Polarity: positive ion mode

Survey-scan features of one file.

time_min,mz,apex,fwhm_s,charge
3.64,736.150,3.1e4,2,1
3.64,786.427,1.2e4,2,3
3.64,745.888,1.0e4,1,2
3.64,596.909,9.3e3,3,-
3.64,597.114,7.7e3,2,-
3.64,981.191,6.2e3,2,3
3.64,982.199,5.5e3,2,-
3.65,788.936,1.0e4,3,2
3.65,789.181,8.5e3,2,-
3.65,456.190,1.4e4,2,2
3.65,703.572,8.9e3,23,-
3.66,824.767,9.0e3,2,-
3.66,272.933,8.7e3,15,-
3.66,824.443,7.9e3,2,3
3.66,371.265,7.1e3,18,1
3.68,255.945,1.4e4,14,-
3.68,711.401,2.8e4,2,2
3.68,884.876,9.5e3,3,-
3.68,885.083,6.1e3,3,-
3.69,884.480,8.1e3,2,-
3.69,177.951,6.2e3,49,-
3.69,416.352,1.5e4,2,1
3.69,884.682,9.3e3,3,-
3.69,737.240,7.7e3,2,3
3.71,726.645,9.1e3,2,2
3.71,726.898,9.0e3,2,-
3.71,316.143,6.8e3,2,-
3.71,726.393,5.2e3,2,1
3.71,677.368,8.1e3,2,-
3.72,389.131,1.0e4,2,-
3.72,272.933,8.9e3,12,-
3.72,677.627,6.0e3,2,-
3.72,398.341,1.3e4,2,1
3.72,406.135,1.1e4,2,-
3.72,818.780,8.7e3,2,3
3.72,518.287,5.7e3,3,-
3.73,857.458,2.3e4,2,3
3.73,496.308,1.2e4,2,1
3.73,653.087,1.1e4,2,-
3.73,643.601,8.5e3,2,2
3.73,652.836,7.9e3,2,2
3.73,317.151,6.5e3,2,-
3.73,643.851,6.1e3,2,-
3.74,782.429,1.3e4,2,-
3.74,782.180,8.5e3,2,2
3.74,337.226,6.3e3,2,-
3.74,126.989,5.2e3,3,-
3.76,764.081,9.4e3,2,3
3.76,764.745,8.0e3,3,-
3.76,356.279,1.7e4,2,1
3.77,420.150,2.9e4,2,1
3.77,773.165,3.3e4,2,2
3.77,773.416,2.9e4,2,-
3.77,913.895,2.6e4,3,1
3.77,761.584,1.5e4,20,1
3.77,768.070,6.4e3,2,3
3.77,626.330,6.4e3,3,-
3.77,626.527,5.9e3,3,-
3.77,788.924,5.7e3,3,-
3.78,761.917,3.8e4,2,-
3.78,914.291,3.3e4,2,-
3.78,761.749,3.2e4,2,3
3.78,914.093,3.2e4,2,1
3.78,762.247,2.2e4,2,-
3.78,914.489,1.9e4,3,-
3.78,772.915,1.6e4,2,1
3.78,914.697,1.1e4,2,-
3.78,913.690,1.0e4,2,-
3.78,768.245,8.5e3,3,-
3.78,921.880,6.0e3,2,-
3.78,342.263,3.0e4,2,1
3.78,914.301,2.7e4,3,-
3.78,921.686,6.2e3,3,-
3.78,768.580,5.6e3,3,-
3.79,929.159,5.6e3,2,3
3.79,385.147,2.0e4,2,1
3.80,705.645,6.0e3,2,2
3.80,732.553,5.4e3,14,-
3.80,835.444,9.7e3,2,3
3.80,505.722,9.1e3,2,2
3.80,861.441,5.5e3,1,-
3.82,873.795,1.2e4,2,-
3.82,874.121,9.3e3,3,-
3.82,204.174,5.5e3,2,-
3.82,218.148,5.4e3,5,-
3.82,749.722,8.6e3,3,-
3.82,899.459,7.2e3,2,-
3.82,801.683,6.9e3,2,-
3.82,749.555,6.7e3,2,3
3.82,899.671,6.3e3,2,-
3.82,802.425,6.1e3,2,3
3.82,750.064,5.7e3,3,-
3.82,899.259,5.5e3,2,-
3.83,844.255,9.7e3,3,-
3.83,844.049,7.5e3,2,-
3.83,899.660,5.5e3,3,-
3.83,871.971,1.6e4,2,2
3.83,872.225,1.3e4,2,-
3.83,255.945,1.2e4,1,-
3.83,844.451,8.0e3,2,-
3.83,871.722,7.2e3,2,1
3.83,844.647,5.3e3,2,-
3.83,759.570,5.2e3,11,-
3.84,732.550,5.6e3,7,-
3.85,758.568,1.2e4,23,-
3.85,785.049,7.7e3,3,3
3.85,819.194,2.8e4,2,2
3.85,841.239,1.6e4,2,-
3.85,818.948,1.5e4,3,1
3.85,663.349,6.0e3,2,-
3.85,807.441,5.9e3,2,-
3.85,828.934,5.6e3,2,-
3.86,841.041,1.3e4,2,-
3.86,841.644,9.3e3,2,-
3.86,361.199,8.2e3,2,-
3.86,841.447,1.2e4,3,-
3.86,782.563,9.2e3,25,-
3.86,867.070,7.8e3,3,-
3.86,866.876,7.8e3,3,-
3.86,866.668,6.3e3,2,1
3.87,516.275,2.1e4,2,1
3.87,845.441,8.4e3,3,-
3.87,704.700,7.7e3,3,3
3.87,906.478,6.9e3,3,3
3.87,845.639,6.9e3,3,-
3.87,396.324,6.7e3,2,1
3.87,845.228,6.5e3,3,-
3.87,414.334,5.9e3,2,-
3.87,845.839,5.7e3,2,-
3.88,704.869,5.8e3,3,-
3.88,817.718,7.8e3,3,-
3.88,817.570,7.3e3,3,-
3.88,817.427,6.8e3,3,-
3.89,817.706,6.4e3,3,-
3.89,399.770,9.0e3,26,-
3.90,786.596,1.3e4,22,-
3.93,255.945,1.2e4,5,-
3.93,908.991,1.1e4,2,-
3.94,908.741,1.0e4,2,2
3.94,909.489,5.3e3,2,-
3.95,390.139,1.1e4,2,1
3.95,236.999,6.3e3,21,-
3.95,787.601,5.5e3,11,-
3.96,784.580,6.2e3,19,1
3.97,760.584,2.6e4,25,-
3.97,126.989,5.4e3,3,-
3.99,360.130,6.2e3,2,-
3.99,126.995,5.2e3,2,-
4.00,726.986,6.8e3,3,-
4.01,726.778,6.2e3,2,-
4.01,321.210,2.5e4,1,-
4.01,316.053,1.8e4,1,-
4.01,318.876,1.4e4,2,-
4.01,188.921,1.1e4,2,-
4.01,151.034,1.0e4,168,-
4.01,280.093,7.8e3,3,-
4.01,229.142,5.3e3,5,-
4.02,255.942,1.3e4,5,-
4.02,272.933,9.5e3,21,-
4.02,784.585,5.8e3,8,-
4.02,126.989,5.3e3,2,-
4.03,480.309,9.3e3,3,1
4.05,414.336,2.0e4,2,1
4.06,874.088,6.5e3,4,-
4.06,873.963,5.8e3,4,-
4.07,478.298,2.7e4,2,1
4.07,810.599,5.2e3,14,1
4.08,255.942,1.2e4,5,-
4.10,382.347,6.1e3,2,1
4.11,427.265,7.9e3,3,1
4.12,835.691,5.3e3,4,-
4.13,835.568,5.5e3,3,-
4.13,296.115,1.1e4,3,1
4.14,299.110,1.0e4,2,1
4.16,771.075,2.2e4,3,3
4.16,255.945,1.3e4,14,-
4.16,588.299,5.7e3,2,-
4.17,375.234,6.8e3,2,-
4.20,213.144,6.5e3,2,-
4.21,471.184,2.1e4,2,1
4.22,852.231,6.0e3,3,-
4.23,844.433,3.0e4,2,1
4.23,844.637,2.6e4,3,-
4.23,844.234,2.5e4,2,1
4.23,844.836,1.6e4,2,-
4.23,844.034,1.1e4,3,-
4.23,845.036,1.0e4,2,-
4.23,852.025,9.4e3,3,-
4.23,261.110,7.4e3,3,-
4.23,852.219,6.5e3,2,-
4.23,226.178,6.2e3,2,-
4.24,255.942,1.2e4,5,-
4.25,299.139,1.2e4,2,1
4.25,859.449,6.3e3,4,-
4.27,836.468,1.1e4,3,-
4.27,836.669,1.0e4,3,-
4.27,836.267,9.4e3,3,-
4.27,697.226,8.1e3,2,-
4.27,836.862,6.4e3,3,-
4.27,439.156,5.7e3,3,-
